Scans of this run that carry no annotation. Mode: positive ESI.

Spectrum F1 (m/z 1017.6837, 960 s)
478.333 149, 496.380 936, 504.401 112, 510.370 73, 521.471 26, 522.410 999, 523.085 28, 536.438 52, 625.478 398, 679.595 48, 958.707 22

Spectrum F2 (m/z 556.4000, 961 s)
329.319 28, 353.399 35, 371.309 34, 401.207 28, 415.357 794, 433.414 38, 475.425 96, 493.357 231, 496.431 32, 497.494 302, 498.446 999, 499.286 35, 500.318 44, 511.475 188, 512.413 40, 524.444 51, 538.451 137, 539.476 600

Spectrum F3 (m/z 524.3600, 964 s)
184.005 999, 184.987 220, 185.996 103, 339.275 51, 478.328 76, 479.287 81, 496.452 46, 505.348 335, 506.359 573, 515.102 20

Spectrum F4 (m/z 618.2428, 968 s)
184.002 44, 225.944 209, 289.059 21, 305.949 71, 346.035 23, 477.378 21, 478.382 226, 558.385 32, 559.416 47, 573.459 43, 574.458 999, 575.258 32, 600.260 185, 601.403 66

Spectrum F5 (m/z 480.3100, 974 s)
95.085 35, 124.999 295, 126.003 41, 127.003 37, 163.015 398, 164.018 150, 165.019 101, 181.025 151, 182.028 74, 184.072 114, 185.075 48, 284.266 50, 419.253 86, 420.257 630, 421.260 999

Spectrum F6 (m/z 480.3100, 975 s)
339.245 999, 339.983 51, 419.271 22, 420.248 123, 421.277 77, 462.293 114

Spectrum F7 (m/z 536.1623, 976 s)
104.107 78, 147.065 36, 149.044 562, 167.055 135, 184.072 54, 221.083 120, 223.062 94, 225.042 38, 239.094 51, 281.050 748, 299.060 999, 326.964 54, 341.016 109, 344.975 239, 359.027 161, 415.035 477, 417.857 30, 476.870 31

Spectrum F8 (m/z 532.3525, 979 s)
389.336 26, 390.421 37, 391.337 194, 431.260 226, 487.306 999, 514.379 54, 515.403 29

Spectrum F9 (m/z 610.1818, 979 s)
149.044 152, 167.055 31, 184.072 354, 203.007 40, 221.083 274, 225.042 25, 239.094 146, 262.080 29, 266.998 41, 281.050 141, 285.008 312, 299.061 197, 344.975 47, 355.068 999, 400.983 125, 415.035 107, 418.994 57, 425.324 67

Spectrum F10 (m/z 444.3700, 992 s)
144.983 423, 239.163 92, 247.169 200, 265.182 387, 269.142 100, 283.239 191, 311.338 106, 339.190 77, 363.282 93, 367.225 638, 373.255 230, 381.212 358, 384.250 124, 385.249 999, 386.305 106, 399.229 621, 426.284 391, 427.280 255

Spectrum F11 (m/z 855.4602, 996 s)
614.225 123, 670.294 771, 671.098 48, 724.898 45, 726.297 999, 767.384 25, 768.502 58, 769.704 20, 782.552 22, 797.762 26, 823.494 27, 837.343 68, 838.447 35

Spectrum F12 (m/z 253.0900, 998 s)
111.074 75, 151.136 64, 153.105 40, 155.030 42, 169.025 50, 171.208 39, 175.075 77, 177.110 111, 179.117 41, 193.107 189, 195.046 234, 197.145 91, 207.218 163, 211.037 480, 211.885 52, 217.225 206, 235.135 999, 236.030 63

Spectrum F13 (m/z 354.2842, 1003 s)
103.040 999, 175.053 696, 267.037 26, 309.122 50, 336.304 151, 337.232 353

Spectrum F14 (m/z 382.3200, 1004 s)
103.055 999, 109.094 37, 123.135 46, 172.215 32, 175.078 514, 222.118 34, 294.267 35, 308.214 60, 322.233 64, 323.246 34, 324.239 35, 336.324 39, 337.322 380, 339.141 35, 346.339 101, 347.277 97, 364.301 780, 365.294 252

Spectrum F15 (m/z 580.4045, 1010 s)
184.008 999, 411.382 27, 433.274 41, 439.357 223, 475.313 21, 482.449 39, 517.424 22, 520.327 50, 522.414 177, 524.385 42, 535.400 253, 562.366 174, 563.281 21

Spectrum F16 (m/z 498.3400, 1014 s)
104.107 483, 105.110 175, 106.110 25, 167.978 44, 184.072 999, 185.076 424, 186.077 336, 437.201 179, 480.332 96, 498.344 231

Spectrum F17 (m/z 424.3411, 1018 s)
183.066 41, 184.053 22, 221.219 30, 230.205 28, 245.149 95, 263.198 196, 361.311 42, 364.182 26, 365.261 999, 366.339 113, 378.319 20, 379.309 152, 388.159 34, 389.315 22, 406.289 233, 407.355 167

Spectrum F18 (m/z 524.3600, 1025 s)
184.011 316, 185.000 101, 186.003 33, 504.450 37, 505.399 999, 506.373 663, 507.229 22

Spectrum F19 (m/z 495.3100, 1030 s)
104.092 44, 184.098 244, 195.126 28, 267.216 33, 289.098 98, 349.300 31, 407.372 31, 421.256 53, 435.274 43, 437.434 58, 439.168 95, 450.400 94, 459.321 34, 460.427 47, 463.421 47, 476.472 63, 477.384 487, 478.399 999

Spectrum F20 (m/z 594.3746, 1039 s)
183.970 999, 453.339 153, 465.284 67, 496.412 50, 534.216 31, 535.315 90, 549.416 42, 576.481 113, 577.463 42

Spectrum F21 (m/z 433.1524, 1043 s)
159.132 32, 215.104 110, 223.030 72, 244.990 81, 271.228 117, 279.116 306, 318.915 20, 321.019 385, 322.948 118, 335.202 999, 369.263 34, 377.105 824, 377.994 31, 387.151 23, 388.243 21, 414.323 30, 415.287 72

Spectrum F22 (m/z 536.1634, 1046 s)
104.106 27, 149.044 534, 167.055 120, 173.080 34, 184.072 50, 195.002 30, 221.083 113, 223.063 102, 225.042 35, 239.093 47, 281.050 714, 299.061 999, 326.965 46, 341.016 112, 344.975 227, 355.068 28, 359.027 142, 415.035 430

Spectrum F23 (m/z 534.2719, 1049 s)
433.203 999, 478.208 436, 489.100 204

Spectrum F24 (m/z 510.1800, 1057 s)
148.974 50, 150.956 31, 167.068 34, 183.998 327, 223.125 58, 225.073 51, 297.020 52, 299.078 91, 369.382 55, 371.042 57, 372.167 57, 373.145 300, 446.373 39, 447.125 627, 463.880 88, 465.067 999, 492.351 641, 493.406 61

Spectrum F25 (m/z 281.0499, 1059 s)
123.047 39, 151.109 37, 153.201 47, 155.076 42, 163.161 32, 167.170 35, 181.214 41, 205.230 32, 217.226 33, 221.161 127, 223.209 47, 225.226 51, 235.293 131, 237.061 43, 245.168 344, 246.296 54, 263.201 999, 264.301 161

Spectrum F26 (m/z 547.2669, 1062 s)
181.118 98, 184.076 151, 293.082 92, 339.296 100, 362.302 464, 466.076 98, 484.295 193, 487.416 297, 488.495 106, 489.403 153, 491.113 280, 502.308 262, 503.153 162, 511.403 132, 515.177 101, 528.728 344, 529.425 999, 530.465 621

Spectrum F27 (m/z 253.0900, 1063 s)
123.148 46, 125.087 36, 135.146 32, 137.179 38, 169.159 80, 171.127 36, 175.097 68, 177.008 50, 179.172 52, 193.044 133, 195.026 364, 197.169 51, 207.128 133, 211.036 698, 217.130 267, 225.105 55, 235.189 999, 235.897 63

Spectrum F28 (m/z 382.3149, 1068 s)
103.107 999, 175.076 767, 181.134 29, 282.202 47, 283.205 32, 294.276 30, 306.117 27, 308.283 49, 319.349 39, 323.357 57, 324.296 72, 337.282 394, 340.228 39, 344.404 41, 347.386 46, 350.363 29, 364.334 558, 365.220 143

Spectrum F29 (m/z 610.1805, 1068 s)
100.112 30, 149.044 168, 167.054 34, 184.072 159, 221.083 280, 225.041 30, 239.094 130, 266.999 30, 281.050 153, 285.008 281, 299.061 181, 344.974 33, 355.068 999, 400.983 108, 415.035 105, 418.993 65, 425.324 80

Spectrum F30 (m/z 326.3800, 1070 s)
163.144 44, 174.968 113, 180.894 44, 197.254 62, 220.092 40, 239.257 59, 250.955 999, 266.126 52, 267.291 115, 268.228 46, 280.304 92, 281.249 283, 282.236 50, 284.206 149, 291.265 42, 298.340 35, 308.238 503, 309.241 331

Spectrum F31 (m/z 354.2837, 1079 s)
103.062 999, 175.075 786, 267.082 54, 294.199 35, 309.320 72, 336.359 119, 337.220 382

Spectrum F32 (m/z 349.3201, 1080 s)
148.958 197, 177.123 40, 195.055 42, 233.104 158, 247.152 125, 269.247 74, 273.215 42, 287.296 382, 289.149 73, 291.175 55, 303.349 40, 304.275 999, 305.257 53, 307.167 85, 308.152 64, 313.222 67, 331.225 403, 332.210 78

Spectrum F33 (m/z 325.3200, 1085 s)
123.065 52, 137.127 74, 179.103 46, 193.204 41, 205.158 52, 241.264 41, 251.236 61, 265.162 109, 267.094 85, 269.215 90, 279.162 139, 280.278 323, 281.066 41, 283.259 44, 289.306 100, 293.297 109, 307.287 999, 308.284 125

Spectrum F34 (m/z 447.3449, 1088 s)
85.092 76, 141.045 283, 149.009 26, 289.118 324, 307.141 138, 335.134 21, 343.002 43, 391.175 45, 402.249 30, 429.298 109, 430.300 52, 431.060 999

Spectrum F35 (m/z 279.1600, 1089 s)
148.901 165, 163.077 30, 166.931 67, 201.171 20, 204.978 999, 219.110 44, 221.124 29, 223.124 23, 233.181 30, 237.031 42, 237.962 29, 243.135 61, 251.092 34, 261.187 289, 262.198 32

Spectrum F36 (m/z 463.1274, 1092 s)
161.036 64, 163.051 162, 165.067 25, 177.067 78, 179.046 87, 193.062 393, 197.057 40, 211.072 57, 243.017 32, 257.033 999, 431.173 72

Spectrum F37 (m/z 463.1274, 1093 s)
177.034 22, 179.059 37, 193.059 37, 196.979 31, 242.936 42, 256.973 999, 297.061 37, 313.200 21, 353.270 43, 407.130 63, 431.194 84, 444.352 48, 445.346 137, 446.127 245

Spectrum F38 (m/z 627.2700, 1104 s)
194.994 44, 203.100 50, 269.193 40, 339.281 31, 341.253 999, 395.341 44, 442.334 30, 465.083 134, 523.219 28, 563.457 29, 564.416 28, 566.927 34, 569.276 39, 582.543 33, 583.437 66, 595.422 34, 608.785 58, 609.507 131

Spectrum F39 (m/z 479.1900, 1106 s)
127.019 58, 147.002 50, 194.978 46, 272.965 999, 353.165 22, 369.160 63, 419.293 52, 423.119 96, 434.280 113, 447.146 28, 461.343 83

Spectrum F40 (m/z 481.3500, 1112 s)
95.085 22, 104.107 999, 105.110 256, 117.010 34, 124.999 284, 127.015 22, 181.025 326, 182.029 76, 184.072 639, 185.076 155, 195.041 58, 240.099 271, 241.102 164, 425.109 25, 481.346 922

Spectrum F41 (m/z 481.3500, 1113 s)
104.058 89, 167.985 48, 181.050 55, 240.036 60, 241.109 64, 273.080 60, 274.050 51, 275.076 63, 339.263 38, 340.372 229, 418.321 120, 421.164 388, 422.222 46, 423.437 87, 425.097 141, 436.403 193, 463.329 999, 464.347 61

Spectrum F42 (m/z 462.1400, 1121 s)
100.112 413, 120.966 99, 145.997 75, 176.991 263, 195.001 112, 208.050 66, 277.993 55, 281.003 58, 283.292 66, 339.289 74, 341.019 80, 341.303 123, 355.299 62, 417.235 106, 418.239 819, 419.248 999, 435.836 76, 444.378 74

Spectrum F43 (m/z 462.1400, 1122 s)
256.908 22, 341.299 21, 377.345 41, 381.209 31, 399.271 82, 400.346 26, 401.308 75, 417.295 117, 418.238 214, 419.245 162, 443.302 56, 445.015 999, 445.772 45

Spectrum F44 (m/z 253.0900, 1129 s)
111.137 56, 123.117 47, 151.197 47, 153.196 34, 169.025 37, 171.096 35, 177.111 45, 179.153 49, 189.159 37, 193.045 165, 194.971 426, 196.874 60, 207.160 170, 209.076 48, 211.005 655, 217.229 343, 221.065 38, 235.139 999

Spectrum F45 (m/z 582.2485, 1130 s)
117.010 20, 147.020 89, 147.116 33, 165.030 34, 165.963 21, 167.979 37, 184.072 139, 185.077 32, 210.883 26, 244.996 288, 321.028 431, 377.090 735, 421.207 24, 433.152 999

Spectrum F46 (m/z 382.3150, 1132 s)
103.024 999, 153.187 26, 174.197 26, 175.054 401, 220.241 23, 264.187 24, 297.062 27, 319.266 38, 322.158 38, 325.221 27, 337.196 331, 338.330 44, 340.233 25, 341.176 24, 346.273 66, 347.353 48, 364.273 707, 365.186 145

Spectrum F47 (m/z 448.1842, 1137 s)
154.819 27, 182.932 115, 243.005 33, 313.339 61, 361.221 40, 371.155 108, 372.075 999, 373.081 37, 375.006 22, 386.285 34, 389.201 33, 393.088 105, 403.408 75, 404.108 305, 405.278 33, 430.497 41, 431.330 136, 433.154 31

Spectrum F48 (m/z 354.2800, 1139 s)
103.049 999, 175.085 722, 267.021 312, 284.119 23, 285.048 21, 309.249 45, 336.285 124, 337.258 334

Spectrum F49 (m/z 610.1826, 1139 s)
149.044 166, 167.054 39, 184.072 154, 185.076 22, 221.083 270, 239.094 136, 266.997 37, 281.050 141, 285.008 323, 299.060 189, 344.975 61, 355.068 999, 400.983 114, 415.035 96, 418.994 71, 425.324 65

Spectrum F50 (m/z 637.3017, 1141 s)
184.072 455, 185.076 30, 337.022 71, 393.085 158, 469.115 50, 525.178 409, 581.240 999, 637.302 110

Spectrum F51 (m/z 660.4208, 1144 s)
184.040 999, 477.390 25, 519.528 38, 562.534 48, 597.614 24, 600.508 20, 601.474 38, 625.446 30, 628.469 22, 642.433 131, 643.534 49

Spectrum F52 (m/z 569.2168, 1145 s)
195.065 99, 428.445 136, 464.431 95, 465.247 999, 484.224 107, 488.515 106, 494.661 122, 506.414 181, 510.581 98, 511.362 180, 513.285 542, 523.469 365, 524.473 486, 533.510 99, 550.721 160, 551.399 711, 552.426 219, 560.138 195

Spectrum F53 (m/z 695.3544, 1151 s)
184.035 999, 509.586 150, 510.496 777, 551.632 123, 552.471 211, 571.504 173, 597.555 222, 610.496 183, 613.537 147, 619.396 169, 636.449 170, 645.569 119, 646.475 149, 662.558 405, 663.516 245, 676.441 538, 677.489 879, 678.620 175

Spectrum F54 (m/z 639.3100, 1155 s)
147.116 153, 148.119 112, 184.072 633, 185.076 62, 239.046 81, 240.048 71, 337.022 418, 338.026 501, 339.027 343, 393.085 284, 394.088 477, 395.090 360, 470.118 196, 471.121 239, 526.180 499, 527.183 920, 582.243 268, 583.246 999

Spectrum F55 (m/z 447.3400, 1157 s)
99.125 137, 141.034 796, 149.005 82, 289.068 999, 292.359 33, 293.316 171, 307.146 450, 326.380 69, 335.189 39, 342.969 39, 384.272 94, 387.191 92, 389.307 90, 391.235 65, 402.295 93, 429.290 443, 430.282 101, 431.067 795

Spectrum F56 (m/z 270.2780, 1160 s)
109.116 28, 123.104 22, 156.178 32, 158.103 999, 195.189 24, 207.082 30, 213.076 54, 234.252 104, 235.245 81, 242.185 34, 252.183 647, 253.196 298

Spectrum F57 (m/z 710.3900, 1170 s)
184.073 179, 524.420 105, 525.455 797, 569.540 259, 612.543 158, 623.504 110, 629.569 217, 637.394 849, 647.603 138, 650.473 130, 652.475 120, 654.367 129, 660.376 134, 665.531 161, 674.437 298, 678.471 290, 692.422 999, 693.501 285

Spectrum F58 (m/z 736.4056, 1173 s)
184.033 999, 185.077 163, 186.059 38, 551.572 329, 595.593 101, 637.435 362, 638.429 75, 676.410 60, 678.545 35, 691.596 29, 695.318 29, 700.458 36, 701.400 22, 704.668 32, 717.706 42, 718.604 282, 719.638 47, 734.803 28

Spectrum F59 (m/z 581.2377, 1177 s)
147.117 120, 189.164 28, 239.047 126, 295.109 49, 337.024 552, 338.027 56, 393.086 703, 394.090 106, 413.055 29, 469.117 343, 470.121 73, 525.180 999, 526.184 254, 581.242 856

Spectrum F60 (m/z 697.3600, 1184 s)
512.568 79, 556.753 21, 573.564 51, 599.508 87, 637.346 999, 638.391 101, 641.374 27, 651.438 22, 652.417 56, 653.486 49, 659.432 69, 679.425 53

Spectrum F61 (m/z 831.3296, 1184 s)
116.968 475, 130.004 45, 184.072 622, 195.035 999, 265.709 52, 308.319 50, 407.884 51, 448.120 61, 525.159 106, 526.156 60, 619.405 52, 701.193 43, 705.230 53

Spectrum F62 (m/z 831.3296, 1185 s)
184.093 54, 194.963 999, 645.633 134, 646.621 167, 659.325 44, 689.432 23, 732.559 25, 743.687 28, 744.702 33, 767.966 22, 771.589 29, 785.631 22, 787.448 32, 795.607 24, 799.729 21, 812.700 100, 813.733 142

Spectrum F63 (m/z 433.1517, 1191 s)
159.176 20, 215.182 91, 223.053 38, 245.034 61, 271.193 131, 279.117 238, 321.009 268, 322.938 92, 335.185 999, 335.840 74, 369.321 25, 377.116 794, 415.439 48

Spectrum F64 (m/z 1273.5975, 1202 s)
469.183 38, 525.283 136, 581.302 380, 637.359 999

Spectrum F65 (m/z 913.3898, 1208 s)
341.272 157, 517.383 230, 652.410 144, 653.540 500, 710.324 144, 727.641 240, 728.584 614, 774.106 131, 825.645 351, 826.665 305, 828.635 288, 839.420 129, 853.607 200, 854.625 181, 855.304 236, 868.412 192, 894.731 519, 895.680 999

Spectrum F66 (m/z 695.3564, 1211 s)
184.147 271, 291.255 204, 328.726 240, 387.149 173, 510.474 932, 551.551 166, 571.530 260, 597.467 197, 621.405 750, 622.440 587, 632.560 169, 637.511 175, 652.123 178, 662.553 266, 663.370 240, 676.731 300, 677.621 999, 686.563 265

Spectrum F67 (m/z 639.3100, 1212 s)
184.072 130, 337.023 35, 338.026 31, 339.026 20, 393.084 45, 394.088 82, 395.090 60, 470.118 27, 471.121 32, 525.174 26, 526.181 172, 527.184 367, 581.238 25, 582.243 254, 583.246 999, 639.307 155

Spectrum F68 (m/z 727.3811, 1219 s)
184.072 158, 247.920 49, 282.216 43, 301.072 43, 308.848 52, 369.181 337, 409.437 44, 451.008 43, 525.151 55, 557.206 232, 607.556 94, 613.266 984, 664.632 58, 669.327 999

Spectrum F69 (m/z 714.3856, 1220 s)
181.025 40, 245.093 28, 283.108 45, 313.119 111, 369.182 538, 557.205 310, 613.267 999, 669.329 960

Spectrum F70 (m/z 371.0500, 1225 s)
106.023 69, 129.053 130, 146.997 129, 194.970 209, 241.130 178, 259.161 444, 269.092 43, 283.012 45, 294.953 115, 309.367 49, 311.019 127, 325.233 67, 326.203 64, 328.962 999, 330.025 46, 353.103 369, 354.159 37, 355.088 600

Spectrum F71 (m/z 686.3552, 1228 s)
184.026 194, 341.128 32, 342.140 24, 343.175 20, 355.142 32, 356.068 25, 357.203 45, 429.095 128, 430.113 96, 431.094 242, 501.398 23, 545.625 47, 546.453 74, 588.571 47, 627.366 21, 668.449 75, 669.390 999, 670.442 21

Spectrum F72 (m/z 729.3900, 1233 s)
544.492 26, 547.448 28, 631.462 126, 653.347 51, 669.803 77, 670.504 211, 671.364 999, 672.320 42, 685.490 42, 697.475 20, 710.789 51, 711.498 90, 712.517 25

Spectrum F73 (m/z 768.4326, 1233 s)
100.112 999, 181.025 32, 184.072 46, 283.109 31, 313.118 95, 369.181 432, 557.204 253, 613.266 827, 669.328 866

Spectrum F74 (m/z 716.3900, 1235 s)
181.025 29, 184.072 117, 283.109 24, 284.111 20, 313.120 38, 314.122 51, 315.125 20, 369.181 150, 370.184 254, 371.187 205, 558.208 114, 559.209 205, 614.269 276, 615.273 847, 670.330 103, 671.335 999

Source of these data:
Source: Mus musculus
Acquired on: LTQ Orbitrap Velos
Preparation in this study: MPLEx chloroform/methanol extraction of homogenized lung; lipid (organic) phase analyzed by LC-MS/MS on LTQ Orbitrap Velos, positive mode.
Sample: material: lung; time: 4 days; method: lipidomics LC-MS/MS positive mode, LTQ Orbitrap Velos
Dataset: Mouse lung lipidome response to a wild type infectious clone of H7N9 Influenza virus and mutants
